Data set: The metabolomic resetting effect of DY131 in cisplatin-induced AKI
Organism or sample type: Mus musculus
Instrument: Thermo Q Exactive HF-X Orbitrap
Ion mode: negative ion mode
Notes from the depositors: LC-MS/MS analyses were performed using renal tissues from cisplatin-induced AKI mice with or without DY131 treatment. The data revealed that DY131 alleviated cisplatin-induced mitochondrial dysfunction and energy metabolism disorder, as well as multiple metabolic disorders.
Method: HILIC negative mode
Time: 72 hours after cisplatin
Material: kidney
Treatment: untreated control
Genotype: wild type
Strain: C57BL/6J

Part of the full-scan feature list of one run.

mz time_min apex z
396.115 7.34 2.7e4 -
327.013 7.34 2.3e4 -
502.038 7.34 1.8e4 -
173.980 7.34 1.6e4 -
212.032 7.34 1.5e4 -
222.977 7.36 2.0e5 -
168.006 7.36 9.6e4 -
266.940 7.36 8.9e4 -
210.910 7.36 7.6e4 -
242.936 7.36 7.4e4 -
264.933 7.36 7.4e4 -
244.959 7.36 4.4e4 -
342.911 7.36 4.2e4 -
257.125 7.36 4.1e4 -
376.926 7.36 3.2e4 -
388.094 7.36 3.0e4 -
295.045 7.36 2.8e4 -
196.894 7.36 2.3e4 -
189.961 7.36 1.7e4 -
270.939 7.36 1.4e4 -
185.056 7.37 1.2e5 -
279.566 7.37 1.0e5 -
202.035 7.37 6.9e4 -
219.061 7.37 5.2e4 -
319.958 7.37 3.4e4 -
212.998 7.37 2.6e4 -
573.076 7.39 2.1e5 1
260.956 7.39 1.6e5 -
260.088 7.39 7.4e4 -
278.967 7.39 4.7e4 -
296.978 7.39 2.9e4 -
150.055 7.39 2.3e4 -
169.086 7.39 1.4e4 -
168.980 7.39 1.0e4 -
178.026 7.40 5.4e4 -
135.029 7.40 5.1e4 -
173.081 7.40 3.0e4 -
160.910 7.40 1.9e4 -
403.556 7.42 1.9e5 2
180.063 7.42 7.1e4 -
127.896 7.42 1.9e4 -
240.870 7.42 1.6e4 -
296.054 7.42 1.5e4 -
808.118 7.44 4.3e4 -
156.000 7.44 3.3e4 -
330.996 7.44 2.0e4 -
164.034 7.44 1.8e4 -
284.267 7.44 1.7e4 -
516.052 7.45 2.1e5 1
498.043 7.45 1.7e5 -
205.037 7.45 9.2e4 -
497.023 7.45 8.8e4 -
335.005 7.45 3.9e4 -
430.075 7.45 2.7e4 -
172.097 7.45 1.3e4 -
194.905 7.47 5.9e4 -
238.870 7.47 1.4e4 -
188.019 7.48 9.4e4 -
528.052 7.48 8.7e4 -
226.995 7.48 8.0e4 -
483.042 7.48 6.9e4 -
458.049 7.48 4.7e4 -
95.951 7.48 4.4e4 -
465.032 7.48 4.1e4 -
309.856 7.48 2.6e4 -
306.856 7.48 2.6e4 -
311.856 7.48 1.9e4 -
196.001 7.48 1.8e4 -
162.892 7.48 1.2e4 -
557.079 7.50 1.9e5 -
693.117 7.50 1.8e5 -
501.053 7.50 1.6e5 -
546.063 7.50 8.3e4 -
191.019 7.50 7.9e4 -
288.949 7.50 5.6e4 -
178.050 7.50 5.6e4 -
424.033 7.50 4.8e4 -
312.855 7.50 4.2e4 -
210.016 7.50 2.5e4 -
218.946 7.50 2.0e4 -
209.029 7.50 2.0e4 -
231.967 7.51 5.1e4 -
184.001 7.53 9.4e4 -
266.088 7.53 4.8e4 -
221.066 7.53 4.2e4 -
270.931 7.55 5.8e4 -
287.016 7.56 9.8e4 -
328.941 7.56 8.3e4 -
168.990 7.56 8.0e4 -
241.012 7.56 7.5e4 -
248.983 7.56 5.7e4 -
336.036 7.56 5.4e4 -
349.968 7.56 5.0e4 -
384.984 7.56 4.6e4 -
91.029 7.56 3.0e4 -
269.212 7.56 3.0e4 -
162.055 7.56 2.3e4 -
266.957 7.58 1.1e5 -
112.998 7.58 1.1e5 -
496.073 7.58 1.0e5 -
79.956 7.58 7.2e4 -
176.034 7.58 5.9e4 -
339.096 7.58 5.6e4 -
158.081 7.58 3.8e4 -
118.040 7.58 3.4e4 -
233.154 7.58 2.8e4 -
253.217 7.58 2.3e4 -
164.070 7.58 2.3e4 -
140.034 7.59 2.3e4 -
430.038 7.61 1.5e5 -
261.002 7.61 1.1e5 -
760.066 7.61 1.1e5 -
359.051 7.61 9.4e4 -
252.914 7.61 5.4e4 -
308.978 7.61 2.6e4 -
310.993 7.62 1.2e5 -
333.058 7.64 1.9e5 -
278.967 7.64 1.2e5 -
338.934 7.64 5.1e4 -
185.081 7.64 2.9e4 -
246.985 7.64 2.6e4 -
295.227 7.64 1.5e4 -
85.028 7.65 2.1e5 -
535.037 7.65 9.4e4 -
238.905 7.65 3.9e4 -
326.978 7.67 1.6e5 -
336.024 7.67 3.6e4 -
290.967 7.67 3.4e4 -
92.024 7.67 2.2e4 -
291.989 7.67 1.8e4 -
305.968 7.67 1.7e4 -
150.055 7.67 1.7e4 -
618.085 7.69 8.2e4 -
214.011 7.69 5.4e4 -
383.012 7.69 4.3e4 -
419.541 7.69 3.9e4 -
330.996 7.69 3.6e4 -
306.856 7.69 3.1e4 -
125.034 7.69 2.8e4 -
194.021 7.70 1.7e5 -
226.012 7.70 1.1e5 -
273.001 7.70 9.7e4 -
317.109 7.70 7.5e4 -
463.016 7.70 5.1e4 -
242.006 7.70 3.5e4 -
413.022 7.70 2.1e4 -
284.267 7.70 2.0e4 -
311.856 7.70 1.9e4 -
213.027 7.72 8.7e4 -
82.953 7.72 4.8e4 -
309.856 7.72 4.4e4 -
274.056 7.72 4.4e4 -
334.957 7.72 3.8e4 -
310.854 7.72 3.6e4 -
196.001 7.72 3.4e4 -
250.012 7.72 2.1e4 -
487.099 7.73 1.6e5 -
446.071 7.73 1.4e5 -
547.120 7.73 8.8e4 -
520.119 7.73 5.1e4 -
464.079 7.73 4.7e4 -
621.083 7.75 5.5e4 -
603.073 7.75 4.0e4 -
154.061 7.76 7.5e4 -
168.042 7.76 4.1e4 -
243.038 7.76 4.0e4 -
225.027 7.76 3.8e4 -
195.050 7.76 3.6e4 -
396.037 7.76 3.0e4 -
271.105 7.76 2.9e4 -
244.022 7.78 7.9e4 -
398.015 7.78 6.5e4 -
102.018 7.78 3.9e4 -
360.083 7.78 2.5e4 -
209.029 7.78 2.5e4 -
181.985 7.78 2.4e4 -
659.058 7.80 4.4e4 -
145.049 7.80 3.4e4 -
258.038 7.80 3.3e4 -
455.048 7.80 3.0e4 -
376.979 7.80 2.9e4 -
454.065 7.80 2.8e4 -
320.029 7.80 2.3e4 -
439.016 7.80 2.3e4 -
415.990 7.80 2.1e4 -
177.039 7.80 2.1e4 -
269.212 7.80 1.7e4 -
162.892 7.80 1.1e4 -
312.855 7.81 5.5e4 -
369.022 7.81 3.5e4 -
282.251 7.81 1.7e4 -
378.994 7.83 1.3e5 -
268.013 7.83 1.0e5 -
199.000 7.83 9.1e4 -
243.027 7.83 7.2e4 -
241.022 7.83 4.0e4 -
314.857 7.83 2.0e4 -
288.949 7.84 1.2e5 -
338.039 7.84 8.4e4 -
497.023 7.84 5.1e4 -
